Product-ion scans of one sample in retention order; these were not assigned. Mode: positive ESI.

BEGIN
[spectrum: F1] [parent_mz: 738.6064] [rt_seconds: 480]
Product m/z|rel. int.
317.2119|3.8
369.3512|59.6
439.3408|5.2
465.3583|10.6
467.3728|5.2
493.3901|4.7
549.4847|10.1
577.5151|19.2
703.5696|10.0
738.6104|100.0
END

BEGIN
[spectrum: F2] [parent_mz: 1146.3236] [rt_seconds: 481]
Product m/z|rel. int.
341.0183|4.5
355.0677|14.2
371.1027|12.6
429.0879|12.8
445.1171|10.1
503.1017|3.6
835.6599|13.0
836.6651|8.1
1111.2836|14.1
1146.3226|100.0
END

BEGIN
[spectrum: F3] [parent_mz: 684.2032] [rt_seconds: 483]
Product m/z|rel. int.
147.0616|1.1
207.0330|2.0
221.0868|4.6
267.0011|1.6
281.0542|2.8
341.0200|12.0
355.0685|9.4
400.9789|2.8
429.0879|20.4
684.2010|100.0
END

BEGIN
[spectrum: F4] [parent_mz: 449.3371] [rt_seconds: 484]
Product m/z|rel. int.
59.0640|49.0
167.0342|3.1
407.1867|3.6
410.3121|3.6
410.3328|2.4
419.3290|11.6
419.3437|2.5
449.3350|100.0
END

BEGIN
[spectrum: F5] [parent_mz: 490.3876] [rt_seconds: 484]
Product m/z|rel. int.
83.0874|1.1
100.1136|42.8
391.2890|4.6
490.3856|100.0
END

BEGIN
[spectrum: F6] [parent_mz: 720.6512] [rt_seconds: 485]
Product m/z|rel. int.
100.1129|38.7
184.0732|29.0
322.2119|6.6
369.3454|15.1
579.5330|100.0
603.5547|4.9
603.5891|20.3
621.5887|7.1
660.4882|10.2
685.6853|5.3
END

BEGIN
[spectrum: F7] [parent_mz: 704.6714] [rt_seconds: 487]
Product m/z|rel. int.
59.0638|7.8
184.0720|23.1
185.0756|3.8
335.2130|4.3
369.3339|1.7
369.3556|3.4
370.3542|6.0
628.6057|3.6
686.5595|2.6
704.6638|100.0
END

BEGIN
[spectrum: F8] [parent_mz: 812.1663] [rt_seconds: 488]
Product m/z|rel. int.
184.0735|100.0
628.5922|12.3
752.5874|13.3
753.5434|9.2
776.5859|9.2
787.6642|23.2
788.6709|16.3
809.6479|41.0
810.6544|31.4
812.1545|44.0
END

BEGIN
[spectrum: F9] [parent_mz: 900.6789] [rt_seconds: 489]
Product m/z|rel. int.
184.0727|11.3
813.6755|13.3
841.5928|1.2
842.6584|0.6
900.6805|100.0
END

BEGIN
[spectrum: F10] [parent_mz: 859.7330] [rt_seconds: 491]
Product m/z|rel. int.
184.0732|16.8
758.5762|1.8
783.6695|1.0
786.5951|1.0
801.6791|100.0
859.7269|29.8
END

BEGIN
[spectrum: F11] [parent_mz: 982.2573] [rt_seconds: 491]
Product m/z|rel. int.
266.9962|2.4
281.0499|4.7
297.0816|2.0
341.0166|4.6
355.0674|15.0
371.0998|18.0
429.0878|8.6
445.1185|12.7
519.1312|2.4
982.2558|100.0
END

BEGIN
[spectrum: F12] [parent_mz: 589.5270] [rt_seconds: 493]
Product m/z|rel. int.
59.0632|38.2
135.1220|3.8
136.1271|2.3
203.1246|3.8
230.1916|2.0
257.2267|1.1
369.3490|44.7
370.3536|100.0
571.5422|6.3
589.5237|86.0
END

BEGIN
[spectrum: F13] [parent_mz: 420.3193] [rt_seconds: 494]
Product m/z|rel. int.
162.9459|11.9
264.2747|5.6
297.0011|4.2
313.0011|4.8
325.0411|11.9
343.0484|4.5
385.3409|13.1
403.2310|6.9
411.3137|19.0
420.3183|100.0
END

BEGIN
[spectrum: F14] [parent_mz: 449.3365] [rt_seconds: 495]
Product m/z|rel. int.
59.0641|56.8
59.0851|2.8
350.3331|2.8
366.1942|2.2
419.3124|4.6
419.8138|3.1
420.3258|1.5
428.8145|5.0
449.3389|100.0
END

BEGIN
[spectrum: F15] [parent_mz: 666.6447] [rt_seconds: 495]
Product m/z|rel. int.
59.0636|1.4
263.2368|0.8
311.2934|16.4
337.2756|1.9
369.3394|2.7
631.5616|17.9
648.6253|4.1
649.5567|1.0
649.5859|0.9
666.6382|100.0
END

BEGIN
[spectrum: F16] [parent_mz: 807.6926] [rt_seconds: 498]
Product m/z|rel. int.
184.0726|7.7
624.5710|1.7
624.6202|5.2
720.5843|1.6
748.4914|3.3
748.5599|7.3
748.6179|14.0
749.6246|1.6
772.6469|3.2
807.6817|100.0
END

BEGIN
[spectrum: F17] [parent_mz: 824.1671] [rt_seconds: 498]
Product m/z|rel. int.
184.0721|15.5
618.6025|3.3
640.5978|62.0
641.5978|36.8
764.5865|100.0
765.5897|93.4
824.1636|34.5
END

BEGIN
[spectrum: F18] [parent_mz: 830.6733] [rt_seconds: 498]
Product m/z|rel. int.
184.0729|100.0
185.0762|25.3
650.6433|19.7
764.5930|20.3
772.5847|20.9
777.6000|20.0
813.6625|28.8
823.6629|66.1
824.6666|84.6
825.6671|34.6
END

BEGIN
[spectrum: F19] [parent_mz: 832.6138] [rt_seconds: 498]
Product m/z|rel. int.
184.0718|40.5
385.2708|17.1
448.3556|15.5
519.4450|13.5
597.4841|16.0
649.5208|53.0
773.5043|40.7
774.6292|19.6
797.6650|100.0
823.6554|12.0
END

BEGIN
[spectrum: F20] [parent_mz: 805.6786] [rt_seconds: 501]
Product m/z|rel. int.
184.0723|10.5
185.0756|3.2
186.0774|2.9
622.4847|2.5
745.5906|2.1
746.4745|3.0
787.6101|1.5
787.6721|3.8
801.6818|4.9
805.6834|100.0
END

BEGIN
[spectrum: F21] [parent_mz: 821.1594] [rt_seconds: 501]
Product m/z|rel. int.
184.0718|1.9
600.6049|2.5
601.6083|1.4
618.6169|1.5
638.5939|1.1
762.5718|4.4
763.6007|1.7
791.6202|4.7
818.6236|1.1
821.1557|100.0
END

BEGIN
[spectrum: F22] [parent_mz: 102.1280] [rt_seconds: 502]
Product m/z|rel. int.
57.0739|1.4
58.0682|21.0
60.0482|70.6
60.0849|18.2
61.0685|1.4
72.0827|3.1
74.0988|15.2
84.0843|2.6
102.1292|100.0
END

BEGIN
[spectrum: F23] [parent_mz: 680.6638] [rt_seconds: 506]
Product m/z|rel. int.
59.0639|11.9
381.2997|12.8
383.3142|9.7
463.3786|6.4
519.4376|4.7
547.4699|3.5
575.5065|3.8
603.5337|3.8
663.4527|11.4
680.6617|100.0
END

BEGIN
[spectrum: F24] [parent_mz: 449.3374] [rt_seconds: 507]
Product m/z|rel. int.
59.0638|50.4
59.0852|1.1
162.9463|1.2
198.1347|2.7
224.0509|1.5
350.3475|2.7
410.3283|3.9
419.3444|13.0
428.8307|1.0
449.3370|100.0
END

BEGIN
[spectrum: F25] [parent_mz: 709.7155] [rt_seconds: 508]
Product m/z|rel. int.
88.1134|23.4
236.2359|3.1
250.2493|1.1
264.2706|5.6
586.5934|4.1
604.6010|21.4
622.6141|11.5
630.6257|1.3
632.6368|3.5
709.7142|100.0
END

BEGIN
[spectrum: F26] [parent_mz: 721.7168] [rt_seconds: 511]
Product m/z|rel. int.
59.0635|14.7
184.0716|9.1
236.2360|17.4
264.2675|7.4
580.5300|20.3
604.6028|100.0
622.6082|31.9
630.6115|6.2
661.4998|8.5
721.7103|49.5
END

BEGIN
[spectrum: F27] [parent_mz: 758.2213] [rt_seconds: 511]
Product m/z|rel. int.
147.0645|1.6
184.0729|12.0
221.0832|2.8
281.0497|15.3
341.0167|6.3
355.0696|4.4
415.0371|5.3
429.0897|7.6
503.1082|11.4
758.2214|100.0
END

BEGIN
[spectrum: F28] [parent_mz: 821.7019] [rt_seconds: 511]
Product m/z|rel. int.
184.0742|1.5
608.6387|1.1
638.5853|1.4
638.6465|6.1
762.5800|3.9
762.6351|18.5
763.6110|2.1
786.6690|2.5
804.7078|1.0
821.7050|100.0
END

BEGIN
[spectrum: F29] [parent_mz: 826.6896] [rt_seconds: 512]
Product m/z|rel. int.
184.0731|32.4
264.2659|3.6
628.6422|2.5
646.6475|10.5
654.6169|12.5
767.6129|2.9
778.6074|28.3
808.6949|22.9
815.6965|100.0
816.7015|8.0
END

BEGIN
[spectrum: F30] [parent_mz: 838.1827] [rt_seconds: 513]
Product m/z|rel. int.
654.6127|58.6
655.6149|36.5
778.6047|100.0
779.6084|86.2
835.9885|3.2
838.1794|34.9
END

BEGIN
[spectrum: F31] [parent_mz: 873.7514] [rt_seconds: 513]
Product m/z|rel. int.
184.0726|16.4
786.5989|5.7
797.6822|1.3
815.6967|100.0
838.7024|1.3
873.7393|26.6
END

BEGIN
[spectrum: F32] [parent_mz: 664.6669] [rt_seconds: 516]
Product m/z|rel. int.
59.0642|6.2
278.2856|11.3
279.2884|17.3
280.2905|6.3
608.3982|2.6
628.6304|8.4
629.5434|14.4
646.6412|93.8
647.6714|6.1
664.6621|100.0
END

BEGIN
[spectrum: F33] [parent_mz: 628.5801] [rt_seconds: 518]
Product m/z|rel. int.
313.2693|2.1
327.2892|9.5
341.3046|10.4
355.3164|3.2
383.3173|1.9
411.3458|2.3
467.4087|1.8
593.5502|100.0
610.6361|2.2
611.5570|4.9
END

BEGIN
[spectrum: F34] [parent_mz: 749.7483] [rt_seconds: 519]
Product m/z|rel. int.
88.1138|12.9
184.0710|12.2
369.3507|15.2
370.3582|12.4
618.6151|7.7
632.6285|14.7
644.6325|16.5
648.6261|9.2
650.6398|47.9
749.7457|100.0
END

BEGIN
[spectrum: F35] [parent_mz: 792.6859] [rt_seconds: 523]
Product m/z|rel. int.
88.0779|1.1
88.1139|9.9
184.0745|5.3
185.0751|0.9
603.5273|1.2
607.5511|0.9
607.5909|1.2
651.5149|4.7
733.5082|1.8
792.6769|100.0
END

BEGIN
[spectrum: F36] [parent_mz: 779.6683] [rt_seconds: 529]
Product m/z|rel. int.
88.1134|10.2
221.0445|6.3
222.0475|2.6
474.3329|6.6
520.4305|3.2
548.4688|5.7
726.6104|3.0
744.6205|31.8
762.6344|4.3
779.6785|100.0
END

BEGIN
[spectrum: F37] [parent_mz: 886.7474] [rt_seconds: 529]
Product m/z|rel. int.
259.2057|2.8
569.4574|2.2
571.4703|5.3
573.4895|4.2
575.5020|8.8
595.4704|11.2
597.4884|2.4
833.6982|3.0
851.7121|100.0
886.7411|61.9
END

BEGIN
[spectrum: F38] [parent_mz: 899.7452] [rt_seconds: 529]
Product m/z|rel. int.
59.0628|2.2
782.5552|2.8
812.6113|14.0
838.6992|2.4
839.6851|11.5
840.5986|4.5
864.7005|1.8
864.7272|3.3
881.7188|2.1
899.7380|100.0
END

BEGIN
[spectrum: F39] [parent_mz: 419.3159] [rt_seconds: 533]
Product m/z|rel. int.
71.0866|13.5
85.0995|2.4
88.1112|2.4
127.1493|19.6
149.0230|60.7
275.1662|39.3
336.1351|9.4
419.3164|100.0
END

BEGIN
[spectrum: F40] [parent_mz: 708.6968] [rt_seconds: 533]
Product m/z|rel. int.
59.0639|17.8
409.3302|9.2
411.3464|20.6
435.3459|17.1
463.3798|3.4
547.4725|2.7
575.5018|18.6
603.5330|4.1
632.6342|5.6
708.6915|100.0
END

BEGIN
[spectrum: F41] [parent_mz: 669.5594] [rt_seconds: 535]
Product m/z|rel. int.
135.1157|2.7
147.1164|3.7
161.1322|3.9
175.1509|2.6
243.2082|3.6
301.2145|10.5
367.3343|2.5
369.3509|90.9
634.5830|21.2
669.5594|100.0
END

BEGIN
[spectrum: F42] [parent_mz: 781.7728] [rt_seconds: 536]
Product m/z|rel. int.
132.1387|97.3
184.0730|16.1
576.5159|11.0
598.4904|25.3
598.5515|11.5
722.4851|48.5
722.5403|20.1
746.6176|25.9
763.6509|9.0
781.7656|100.0
END

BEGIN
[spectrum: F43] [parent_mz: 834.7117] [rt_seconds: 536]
Product m/z|rel. int.
184.0727|15.5
535.4360|15.7
537.4544|14.1
547.4730|11.5
561.4464|13.8
563.4709|8.8
589.4799|15.0
775.5220|10.0
817.6913|15.9
834.7123|100.0
END

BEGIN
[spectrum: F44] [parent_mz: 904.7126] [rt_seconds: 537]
Product m/z|rel. int.
184.0735|7.1
293.2117|3.3
577.5184|9.7
605.4767|13.0
631.4933|18.4
817.7118|1.0
869.7280|1.8
887.5756|1.5
887.7321|4.2
904.7216|100.0
END

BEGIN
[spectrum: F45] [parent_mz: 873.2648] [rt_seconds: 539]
Product m/z|rel. int.
184.0720|16.7
758.5889|2.6
786.5959|100.0
792.6097|3.2
815.6893|4.2
838.7033|3.5
855.7238|8.6
856.7029|4.4
856.7353|4.6
873.2621|41.7
END

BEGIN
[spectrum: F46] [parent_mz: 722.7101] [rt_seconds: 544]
Product m/z|rel. int.
59.0636|17.1
369.3540|8.7
423.3511|8.0
425.3628|29.4
449.3653|16.8
463.3766|11.3
561.4898|9.2
575.5048|16.5
704.6851|12.0
722.7086|100.0
END

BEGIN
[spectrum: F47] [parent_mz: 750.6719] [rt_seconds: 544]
Product m/z|rel. int.
88.1137|24.9
361.2789|2.1
365.3232|2.3
369.3512|2.3
453.3852|1.9
633.6230|1.5
709.3583|1.3
709.3940|2.0
715.6035|1.6
750.6617|100.0
END

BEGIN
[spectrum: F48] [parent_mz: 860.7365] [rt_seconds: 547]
Product m/z|rel. int.
277.2134|6.7
549.4852|12.7
561.4530|14.9
563.4680|9.0
575.5019|5.7
587.4658|24.3
589.4823|9.9
615.4949|16.3
843.7031|52.7
860.7267|100.0
END

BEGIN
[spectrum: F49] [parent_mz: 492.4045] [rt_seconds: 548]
Product m/z|rel. int.
60.0858|2.6
101.1084|4.4
102.1278|100.0
307.1088|7.2
363.1708|14.2
391.2814|4.1
419.2287|17.4
475.2953|23.4
475.3125|6.4
492.4043|66.7
END

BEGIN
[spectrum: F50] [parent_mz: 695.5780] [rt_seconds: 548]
Product m/z|rel. int.
161.1312|1.0
243.2085|1.3
309.2378|4.6
327.2478|7.8
369.3483|24.2
407.2540|1.6
579.5212|1.7
580.5353|74.5
660.5855|1.4
695.5822|100.0
END

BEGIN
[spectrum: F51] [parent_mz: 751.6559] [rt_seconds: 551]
Product m/z|rel. int.
59.0626|13.9
88.1137|6.5
365.1468|3.0
369.3503|3.2
370.3499|2.9
383.1613|2.3
452.3851|2.5
523.4680|2.2
552.5099|2.7
751.6567|100.0
END

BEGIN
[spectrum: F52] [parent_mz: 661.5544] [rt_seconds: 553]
Product m/z|rel. int.
175.1509|5.6
203.1793|3.8
292.3034|4.8
293.2122|20.4
293.2991|10.9
362.3554|5.4
369.3513|100.0
641.6366|4.8
643.6370|78.3
661.5477|37.8
END

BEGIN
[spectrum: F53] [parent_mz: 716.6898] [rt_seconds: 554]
Product m/z|rel. int.
59.0634|21.9
716.6902|100.0
END

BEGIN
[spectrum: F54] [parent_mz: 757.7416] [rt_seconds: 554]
Product m/z|rel. int.
83.0867|1.2
100.1129|26.2
184.0737|2.0
337.2407|5.2
338.2425|4.5
398.3078|1.3
696.5927|1.2
697.5826|16.4
755.3228|0.8
757.7400|100.0
END

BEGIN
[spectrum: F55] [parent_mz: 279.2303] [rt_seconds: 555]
Product m/z|rel. int.
88.1129|8.6
98.9772|43.2
121.0275|5.5
149.0235|100.0
158.9968|39.8
159.0326|20.1
201.0468|46.4
205.0860|11.0
219.0561|14.4
279.2323|17.2
END

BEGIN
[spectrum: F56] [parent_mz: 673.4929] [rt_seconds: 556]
Product m/z|rel. int.
161.1307|6.4
175.1510|5.2
187.1446|5.4
303.2384|9.9
358.3404|10.5
367.3359|18.7
369.3530|100.0
370.3499|10.0
638.5860|8.6
638.6162|43.4
END

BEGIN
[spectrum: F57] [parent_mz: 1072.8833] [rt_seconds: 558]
Product m/z|rel. int.
367.3359|55.6
369.3520|100.0
377.3417|8.8
391.2832|15.7
647.5680|66.4
679.4972|7.9
682.6159|22.3
971.7110|8.0
1012.7054|10.1
1072.8866|98.8
END

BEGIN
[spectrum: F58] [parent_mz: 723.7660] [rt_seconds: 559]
Product m/z|rel. int.
59.0634|14.4
88.1136|42.2
340.2908|1.6
368.3891|1.2
424.3860|1.6
608.5742|2.2
618.6526|2.1
636.6633|17.5
688.6298|14.2
723.7692|100.0
END

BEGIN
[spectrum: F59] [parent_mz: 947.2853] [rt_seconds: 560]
Product m/z|rel. int.
59.0632|3.3
664.4880|3.0
947.2820|100.0
END

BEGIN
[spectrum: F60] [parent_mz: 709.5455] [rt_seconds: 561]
Product m/z|rel. int.
147.1176|1.1
161.1322|1.2
305.2470|1.4
341.2090|9.6
367.3351|5.0
368.3382|6.7
369.3498|26.7
370.3546|34.0
674.5942|29.1
709.5504|100.0
END

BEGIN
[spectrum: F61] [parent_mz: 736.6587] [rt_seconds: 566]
Product m/z|rel. int.
74.0979|32.6
179.0000|24.0
431.2757|31.2
437.3549|23.6
439.3797|39.9
463.3754|81.9
549.4653|23.4
551.5020|58.5
701.5632|100.0
701.6270|22.1
END

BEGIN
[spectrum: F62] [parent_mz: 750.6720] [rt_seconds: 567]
Product m/z|rel. int.
88.1131|11.5
451.3780|3.5
453.3925|2.4
477.3961|5.1
479.4101|2.9
493.4238|3.1
505.4236|2.3
549.4877|18.0
563.5055|2.2
750.6671|100.0
END

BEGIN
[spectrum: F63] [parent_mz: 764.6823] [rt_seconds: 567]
Product m/z|rel. int.
465.3929|12.8
467.4089|11.9
491.4074|3.5
493.4243|27.1
519.4393|12.8
521.4573|12.1
547.4706|26.0
575.5023|7.3
579.5333|5.7
764.6723|100.0
END

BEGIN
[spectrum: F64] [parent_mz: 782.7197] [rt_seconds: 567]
Product m/z|rel. int.
88.0769|1.3
88.1133|40.0
184.0732|27.6
523.4735|4.5
551.5027|19.3
579.5368|1.6
599.4845|1.3
599.5114|2.3
723.4765|2.4
782.7186|100.0
END

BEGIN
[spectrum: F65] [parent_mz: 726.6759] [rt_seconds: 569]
Product m/z|rel. int.
88.1132|51.5
439.3756|20.6
453.3903|47.7
467.4105|64.4
481.4220|95.5
495.4350|17.7
509.4546|100.0
523.4746|19.0
537.4798|24.9
691.6655|7.5
END

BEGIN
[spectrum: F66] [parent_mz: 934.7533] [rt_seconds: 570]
Product m/z|rel. int.
88.1134|18.5
337.2694|6.6
339.2925|9.8
613.4847|7.2
615.4930|8.5
623.4974|100.0
625.5170|54.9
633.5045|5.9
635.4639|6.5
917.7164|41.1
END

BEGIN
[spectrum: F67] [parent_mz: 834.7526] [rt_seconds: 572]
Product m/z|rel. int.
88.1140|36.2
184.0729|1.5
521.4526|1.7
547.4705|3.5
549.4849|4.4
575.5013|27.9
577.5160|3.9
603.5328|14.4
817.6841|2.5
834.7458|100.0
END

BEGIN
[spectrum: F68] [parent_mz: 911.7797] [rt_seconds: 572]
Product m/z|rel. int.
598.4927|3.4
599.4999|51.2
600.5045|100.0
601.5151|33.8
602.5204|63.0
612.4689|3.7
613.4813|3.7
614.4834|6.5
876.7150|3.5
894.7219|49.5
END

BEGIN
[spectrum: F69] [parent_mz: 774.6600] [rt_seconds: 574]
Product m/z|rel. int.
161.1290|1.0
184.0729|5.3
185.0757|1.3
501.3929|11.7
551.5035|24.7
602.5247|1.0
756.5563|0.7
756.6438|0.5
757.7029|0.8
774.6544|100.0
END

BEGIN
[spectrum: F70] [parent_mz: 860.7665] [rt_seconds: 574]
Product m/z|rel. int.
88.1138|25.6
547.4747|1.7
549.4841|1.6
561.4485|1.0
573.4882|6.3
575.5019|4.9
601.5170|29.5
603.5316|1.9
843.7014|2.5
860.7577|100.0
END

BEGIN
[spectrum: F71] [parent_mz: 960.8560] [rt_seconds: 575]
Product m/z|rel. int.
88.1133|6.7
615.4981|1.5
625.5161|2.6
647.4985|2.7
649.5190|19.1
873.7183|1.3
925.7855|2.6
943.7357|4.2
943.7977|1.9
960.8438|100.0
END

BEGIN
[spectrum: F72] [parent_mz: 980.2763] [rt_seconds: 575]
Product m/z|rel. int.
221.0842|2.8
281.0505|6.3
341.0167|3.2
355.0694|6.6
429.0853|11.2
503.1041|8.2
655.4904|2.1
963.2535|1.7
963.7282|21.3
980.2728|100.0
END

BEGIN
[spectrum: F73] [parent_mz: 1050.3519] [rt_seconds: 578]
Product m/z|rel. int.
88.1138|21.1
250.1776|2.5
621.4869|4.0
795.6631|4.5
822.6635|13.0
937.5688|6.1
990.5573|3.8
997.6083|2.5
1015.8324|3.8
1050.3542|100.0
END

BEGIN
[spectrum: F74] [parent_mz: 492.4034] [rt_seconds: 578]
Product m/z|rel. int.
60.0846|2.0
102.1289|100.0
251.0417|3.3
307.1047|3.5
307.1202|1.9
325.2245|2.0
363.1732|5.1
419.2323|3.0
475.2963|11.5
492.4083|52.3
END

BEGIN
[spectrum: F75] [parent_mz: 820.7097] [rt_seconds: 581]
Product m/z|rel. int.
520.4499|3.3
521.4435|4.0
522.4521|4.2
523.4559|6.7
525.4649|3.6
575.4847|2.8
603.5145|2.7
743.6144|5.3
803.6844|12.8
820.7156|100.0
END

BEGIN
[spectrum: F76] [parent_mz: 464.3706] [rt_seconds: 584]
Product m/z|rel. int.
74.0986|100.0
88.1107|4.1
149.0214|5.4
171.1331|6.6
326.0349|2.3
343.0195|11.7
429.3674|5.2
446.3993|5.3
447.3765|4.0
464.3730|97.5
END

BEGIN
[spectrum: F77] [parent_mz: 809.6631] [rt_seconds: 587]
Product m/z|rel. int.
59.0625|2.6
184.0721|4.5
493.4261|0.9
626.5073|2.2
626.5374|0.9
626.5681|0.6
750.4770|1.5
750.5755|3.7
792.7836|1.4
809.6570|100.0
END

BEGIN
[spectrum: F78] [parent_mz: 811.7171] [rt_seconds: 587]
Product m/z|rel. int.
88.1132|40.6
89.1168|4.0
125.0004|3.4
166.0679|2.9
184.0718|100.0
185.0759|9.5
538.4542|4.8
552.5069|8.2
580.5305|5.5
794.6884|5.3
END

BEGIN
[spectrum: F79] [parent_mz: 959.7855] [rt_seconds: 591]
Product m/z|rel. int.
59.0631|3.5
858.7356|2.3
874.6861|9.4
874.7440|1.5
899.6116|2.1
899.6649|41.5
900.6612|2.0
901.7073|4.6
942.7642|1.8
959.7923|100.0
END

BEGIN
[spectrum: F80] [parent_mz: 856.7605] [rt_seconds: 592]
Product m/z|rel. int.
337.2735|8.6
559.4713|100.0
561.4865|85.4
571.4716|10.9
575.4993|13.1
585.4836|11.0
597.4863|72.4
599.5028|63.8
821.7005|8.8
839.7103|61.4
END

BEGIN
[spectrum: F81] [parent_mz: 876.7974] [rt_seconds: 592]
Product m/z|rel. int.
74.0980|5.1
102.1288|16.5
184.0741|3.6
575.4958|3.0
577.5003|1.7
577.5243|2.5
603.5331|3.5
788.6173|2.4
789.6064|6.8
876.7924|100.0
END

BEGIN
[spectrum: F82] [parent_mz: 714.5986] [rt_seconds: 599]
Product m/z|rel. int.
135.1176|2.5
147.1148|2.6
149.1286|2.5
161.1331|3.5
215.1793|2.7
287.2794|3.2
367.3336|12.4
369.3518|100.0
385.3473|9.3
714.6012|45.1
END

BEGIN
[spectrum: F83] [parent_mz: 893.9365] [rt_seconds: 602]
Product m/z|rel. int.
88.1140|35.1
89.1171|13.6
116.1437|100.0
117.1467|15.8
577.5191|11.4
578.5109|12.1
606.5386|12.6
858.7013|10.5
876.7205|9.8
876.7729|17.9
END

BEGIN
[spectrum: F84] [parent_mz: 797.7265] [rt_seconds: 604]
Product m/z|rel. int.
496.4393|7.9
497.4457|10.7
498.4509|8.1
522.4572|9.6
523.4602|15.6
524.4634|15.1
551.4915|7.5
552.4962|9.3
580.5286|8.7
797.7293|100.0
END

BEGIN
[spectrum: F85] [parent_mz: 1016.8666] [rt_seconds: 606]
Product m/z|rel. int.
88.1132|13.8
547.4833|1.9
548.4607|1.5
549.4771|2.2
575.4993|1.5
602.5171|1.4
820.7706|1.4
852.7137|3.3
999.6880|12.3
1016.8541|100.0
END

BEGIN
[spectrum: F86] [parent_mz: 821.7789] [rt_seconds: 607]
Product m/z|rel. int.
521.4554|22.1
522.4584|38.0
523.4705|59.5
524.4732|92.5
547.4699|56.4
548.4733|100.0
550.4890|30.7
575.5014|38.8
576.5045|88.8
604.5363|19.0
END

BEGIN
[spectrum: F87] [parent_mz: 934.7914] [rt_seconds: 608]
Product m/z|rel. int.
587.5062|3.3
589.5179|21.9
635.5079|3.0
637.5150|3.0
647.5032|4.0
649.5137|2.9
852.7111|9.5
916.8448|11.8
917.7599|4.6
934.7828|100.0
END

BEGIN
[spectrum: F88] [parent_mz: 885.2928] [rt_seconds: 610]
Product m/z|rel. int.
563.4982|14.4
564.5040|19.4
575.4993|13.8
580.8281|40.0
581.8337|19.5
599.4990|10.0
612.8871|21.9
867.8309|25.6
868.7448|15.8
885.2858|100.0
END

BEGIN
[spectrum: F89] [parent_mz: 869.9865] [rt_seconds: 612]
Product m/z|rel. int.
509.4503|25.5
572.5743|27.0
575.4934|18.0
578.5262|27.1
598.5768|27.6
598.5944|27.6
768.5859|46.9
782.5688|100.0
782.5988|21.0
852.8425|33.0
END

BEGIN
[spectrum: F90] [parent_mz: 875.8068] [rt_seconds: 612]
Product m/z|rel. int.
575.4952|42.8
576.5024|71.0
577.5089|93.5
578.5131|100.0
579.5239|31.4
580.5280|23.4
600.5057|36.7
601.5082|75.2
602.5122|75.6
858.7518|73.0
END

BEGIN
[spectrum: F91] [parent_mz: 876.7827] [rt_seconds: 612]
Product m/z|rel. int.
576.5013|8.3
577.5059|13.0
578.5117|12.7
579.5173|11.6
580.5278|4.5
601.5080|7.9
602.5107|12.2
603.5172|9.0
859.7526|13.0
876.7804|100.0
END

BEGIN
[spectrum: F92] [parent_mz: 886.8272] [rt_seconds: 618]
Product m/z|rel. int.
563.5015|5.1
587.5019|50.3
589.5170|100.0
591.5331|15.3
599.5021|62.9
601.5172|42.1
603.5328|5.6
613.5168|9.7
851.7443|5.1
869.7570|42.3
END

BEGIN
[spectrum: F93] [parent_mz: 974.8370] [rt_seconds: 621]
Product m/z|rel. int.
102.0931|4.4
116.1437|100.0
117.1466|29.7
313.2535|3.0
577.5186|2.9
627.5365|12.4
629.5485|11.9
653.5476|12.0
673.5190|7.0
957.7855|9.6
END

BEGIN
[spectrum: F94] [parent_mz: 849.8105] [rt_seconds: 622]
Product m/z|rel. int.
548.4743|3.9
549.4863|14.7
550.4899|27.1
551.5021|33.1
552.5051|58.8
575.5020|53.7
576.5048|100.0
577.5169|10.4
578.5207|22.2
604.5370|8.7
END

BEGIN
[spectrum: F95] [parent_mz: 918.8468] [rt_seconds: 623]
Product m/z|rel. int.
88.1129|1.5
612.8842|9.2
613.8892|100.0
614.8934|68.0
615.8973|5.5
918.8447|8.8
END

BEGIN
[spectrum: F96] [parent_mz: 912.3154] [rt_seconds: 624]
Product m/z|rel. int.
591.5342|8.1
607.8527|24.3
608.8592|28.4
609.8654|25.7
610.8726|19.3
611.8775|11.3
612.8827|8.3
613.8911|3.4
894.8574|13.7
912.3132|100.0
END

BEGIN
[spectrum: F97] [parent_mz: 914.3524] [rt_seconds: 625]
Product m/z|rel. int.
592.5327|1.6
608.8554|9.5
609.8635|88.3
610.8708|100.0
611.8770|75.2
612.8820|44.0
613.8876|17.5
614.8949|2.5
895.8619|3.3
896.8671|3.8
END

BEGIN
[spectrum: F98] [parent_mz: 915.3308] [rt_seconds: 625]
Product m/z|rel. int.
609.8651|4.6
610.8713|44.8
611.8779|46.8
612.8838|29.9
613.8898|11.5
614.8911|1.5
896.8625|0.5
915.3295|100.0
END

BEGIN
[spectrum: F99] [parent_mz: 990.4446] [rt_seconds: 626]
Product m/z|rel. int.
88.1140|10.7
89.1173|2.5
116.1417|1.3
575.5018|2.8
905.7539|18.5
908.7626|4.4
930.7731|1.0
932.7700|0.8
946.7778|1.0
990.4352|100.0
END

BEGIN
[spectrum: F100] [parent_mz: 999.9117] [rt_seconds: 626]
Product m/z|rel. int.
88.1140|21.2
102.1294|3.1
116.1443|100.0
117.1474|13.2
264.2619|3.1
614.6241|3.3
677.5649|4.2
678.5685|5.1
894.8627|33.3
912.8710|6.4
END

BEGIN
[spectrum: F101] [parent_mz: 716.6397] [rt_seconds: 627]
Product m/z|rel. int.
147.1156|2.9
161.1308|2.1
162.1325|1.4
175.1455|1.6
243.2069|1.5
244.2136|1.8
369.3503|39.3
370.3542|100.0
371.3572|55.6
699.5914|1.9
END

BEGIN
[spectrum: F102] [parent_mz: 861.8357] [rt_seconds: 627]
Product m/z|rel. int.
561.4908|19.8
562.4865|26.4
563.5020|66.8
564.5085|100.0
575.5034|26.7
576.5041|63.2
587.4971|46.5
588.5054|92.6
589.5166|14.4
602.5189|22.3
END

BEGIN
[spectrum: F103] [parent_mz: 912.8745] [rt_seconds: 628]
Product m/z|rel. int.
264.2676|13.9
565.5171|12.5
591.5332|100.0
613.5161|23.3
614.6204|15.7
625.5195|19.9
630.6154|16.6
632.6356|12.0
894.8599|97.5
895.7715|27.2
END

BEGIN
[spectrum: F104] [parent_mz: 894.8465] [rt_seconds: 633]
Product m/z|rel. int.
88.1126|15.0
577.5120|4.0
578.5162|5.2
623.5087|4.1
807.5599|2.1
829.6761|4.6
859.7053|6.5
877.7214|2.7
881.7527|11.5
894.8412|100.0
END

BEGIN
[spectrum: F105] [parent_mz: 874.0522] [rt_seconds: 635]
Product m/z|rel. int.
574.4792|32.7
574.5839|42.0
575.4935|92.5
576.5080|92.6
577.5182|67.2
599.4993|42.6
600.5031|100.0
601.5106|59.4
856.7499|57.8
856.8528|32.7
END

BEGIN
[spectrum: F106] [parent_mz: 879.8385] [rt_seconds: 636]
Product m/z|rel. int.
576.5047|13.7
577.5096|37.4
578.5175|78.5
579.5242|100.0
580.5291|88.9
581.5402|24.7
582.5433|18.6
604.5361|35.9
605.5397|80.4
606.5437|69.3
END

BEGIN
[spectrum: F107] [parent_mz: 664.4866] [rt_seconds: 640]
Product m/z|rel. int.
243.2087|4.8
367.3344|5.3
369.3522|100.0
495.2676|3.7
496.2607|4.4
552.3278|3.9
629.5209|5.9
647.5341|3.0
647.5801|6.6
647.6646|3.8
END

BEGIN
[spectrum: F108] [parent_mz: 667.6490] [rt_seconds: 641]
Product m/z|rel. int.
135.1171|2.5
147.1169|3.5
161.1324|3.9
175.1480|2.2
233.2261|1.8
243.2106|2.8
244.2137|1.9
259.2417|1.8
369.3509|77.7
370.3545|100.0
END

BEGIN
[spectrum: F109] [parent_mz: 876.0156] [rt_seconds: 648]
Product m/z|rel. int.
575.5019|51.2
576.5031|100.0
577.5163|55.1
578.5201|87.4
601.5156|44.0
602.5198|98.5
603.5265|25.7
604.5328|12.4
760.5922|9.7
858.7520|23.8
END

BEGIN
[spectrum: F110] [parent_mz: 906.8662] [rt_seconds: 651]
Product m/z|rel. int.
577.5159|39.0
603.5338|16.3
604.5339|58.5
605.5416|79.5
606.5513|64.3
607.5566|100.0
608.5685|14.2
609.5706|16.7
632.5675|5.6
633.5784|33.1
END

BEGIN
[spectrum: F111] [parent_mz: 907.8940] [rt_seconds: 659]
Product m/z|rel. int.
577.5171|12.6
578.5208|21.9
580.5358|6.8
605.5469|71.7
606.5504|100.0
607.5633|48.9
608.5654|73.4
633.5796|13.9
634.5829|31.2
890.8213|4.5
END

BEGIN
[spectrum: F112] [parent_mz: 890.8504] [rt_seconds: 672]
Product m/z|rel. int.
575.5001|5.3
589.5513|11.1
591.5662|38.5
593.5862|46.3
603.5333|9.2
617.5839|38.8
619.6032|7.4
645.6149|12.6
873.8276|8.6
890.8432|100.0
END

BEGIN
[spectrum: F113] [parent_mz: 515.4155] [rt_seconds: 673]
Product m/z|rel. int.
88.1128|22.9
102.1243|10.0
115.0235|10.6
125.1097|11.1
143.0144|35.5
329.2094|62.3
437.2095|15.5
455.2240|10.6
480.3156|16.3
515.4158|100.0
END

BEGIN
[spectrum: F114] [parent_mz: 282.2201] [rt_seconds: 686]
Product m/z|rel. int.
88.1135|32.8
162.0048|7.2
180.9783|72.3
199.1432|13.6
223.1109|8.9
240.1679|8.6
241.0333|7.5
264.2057|10.0
265.1612|8.2
282.2165|100.0
END

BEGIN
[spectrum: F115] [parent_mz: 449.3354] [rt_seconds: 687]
Product m/z|rel. int.
59.0632|38.2
88.1112|4.6
102.1256|1.7
366.2159|2.0
368.3453|1.7
369.3187|1.1
388.9920|1.5
414.2247|1.2
432.3258|2.2
449.3409|100.0
END

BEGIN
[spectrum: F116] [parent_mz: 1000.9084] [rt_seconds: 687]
Product m/z|rel. int.
575.5026|1.9
577.5179|1.3
601.5129|11.2
603.5262|2.6
701.6409|15.3
703.6555|13.0
727.6526|1.8
942.8513|1.9
983.8894|3.6
1000.9214|100.0
END

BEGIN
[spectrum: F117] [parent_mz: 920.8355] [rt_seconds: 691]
Product m/z|rel. int.
367.3379|3.2
369.3499|17.1
535.4739|3.3
623.5731|72.9
647.5744|27.5
647.6269|4.3
835.6578|2.3
838.6853|1.8
903.8054|1.8
920.8395|100.0
END

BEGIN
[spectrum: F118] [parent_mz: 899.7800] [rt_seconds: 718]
Product m/z|rel. int.
578.5159|2.7
599.5026|5.9
600.5055|9.8
601.5184|8.8
602.5221|15.0
604.5381|2.3
626.5251|1.5
812.6096|8.5
882.7615|9.2
899.7870|100.0
END

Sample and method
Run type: pooled QC
Method: positive mode
Project: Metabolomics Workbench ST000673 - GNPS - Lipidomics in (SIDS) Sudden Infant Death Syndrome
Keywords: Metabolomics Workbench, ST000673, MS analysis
